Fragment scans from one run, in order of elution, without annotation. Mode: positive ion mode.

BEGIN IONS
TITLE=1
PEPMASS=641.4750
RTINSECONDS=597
133.1046 192
163.1473 201
225.0751 222
226.9500 238
236.9518 289
277.1736 259
291.1534 230
301.0632 230
302.9079 209
305.1298 234
328.2628 226
345.9971 196
436.8375 201
472.8856 201
504.8404 217
604.3452 209
608.4426 355
639.1041 217
639.4158 205
639.4733 201
639.5264 201
641.4713 999
END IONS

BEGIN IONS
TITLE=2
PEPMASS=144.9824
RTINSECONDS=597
84.9588 248
103.9587 226
110.0117 299
121.1477 141
121.9682 901
122.9706 137
123.0411 26
125.9842 252
126.9752 166
128.0171 295
131.9603 324
144.9813 999
END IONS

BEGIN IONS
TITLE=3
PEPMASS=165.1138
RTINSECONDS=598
76.9363 355
84.9583 319
116.9485 259
117.9611 602
118.9657 686
123.9690 295
124.0864 999
124.1041 307
124.9715 235
129.9810 361
132.9602 500
135.9708 277
142.9902 337
144.0006 915
145.9555 367
147.9581 343
147.9871 277
148.0887 470
153.9837 355
155.0513 403
162.0084 265
165.1153 578
END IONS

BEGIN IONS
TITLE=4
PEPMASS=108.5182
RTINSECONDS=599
77.0182 102
79.0182 100
81.8944 107
86.0051 204
87.0044 147
88.0059 108
89.9655 88
91.9392 55
95.0143 121
95.9292 64
97.0086 218
97.0285 89
97.9885 91
98.0134 999
98.9729 105
98.9887 75
100.0154 110
106.0119 94
107.0158 119
END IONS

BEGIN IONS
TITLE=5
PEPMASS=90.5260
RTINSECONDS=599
79.0185 410
88.0048 161
88.0232 999
88.1215 35
89.0252 58
END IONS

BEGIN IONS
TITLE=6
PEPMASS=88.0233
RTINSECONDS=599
74.9355 361
79.0200 598
88.0247 999
END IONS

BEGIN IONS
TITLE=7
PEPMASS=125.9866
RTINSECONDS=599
84.9600 999
88.0228 239
89.9397 425
89.9580 235
93.9581 293
101.8955 190
102.0260 252
102.9740 301
102.9941 252
106.9984 223
107.9509 169
114.0218 673
123.9447 169
124.0819 223
END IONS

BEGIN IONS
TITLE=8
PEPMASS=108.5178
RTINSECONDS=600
78.0001 195
82.9972 151
86.0050 204
86.9776 171
87.0040 999
88.0227 186
89.0627 100
89.9599 287
90.9466 364
91.9449 183
95.0317 213
95.0472 109
96.0087 630
98.0143 730
99.8504 89
104.8932 124
106.0324 207
END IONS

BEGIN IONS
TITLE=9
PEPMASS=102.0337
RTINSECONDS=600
79.0180 227
79.0571 29
79.1013 18
80.0163 36
84.9585 44
87.9742 49
88.0232 999
89.0233 13
91.0265 49
97.0285 754
98.0302 104
99.0085 37
99.8847 43
99.9841 13
100.0040 46
100.0326 50
END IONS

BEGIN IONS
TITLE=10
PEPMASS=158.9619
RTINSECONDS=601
88.9314 212
89.9383 234
90.9458 125
91.0587 142
94.0729 152
97.9680 500
106.9420 115
108.9547 115
111.9762 121
113.9637 822
115.9595 132
117.9589 117
118.9418 185
128.9494 175
131.9747 201
135.9452 208
136.9530 265
139.9712 115
141.9581 999
143.0781 132
146.9637 156
148.9783 201
END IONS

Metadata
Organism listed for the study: Homo sapiens
MS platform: maXis
Preparation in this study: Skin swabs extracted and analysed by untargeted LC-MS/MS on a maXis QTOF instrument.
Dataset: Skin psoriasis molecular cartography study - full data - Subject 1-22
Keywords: Skin, Psoriasis
MassIVE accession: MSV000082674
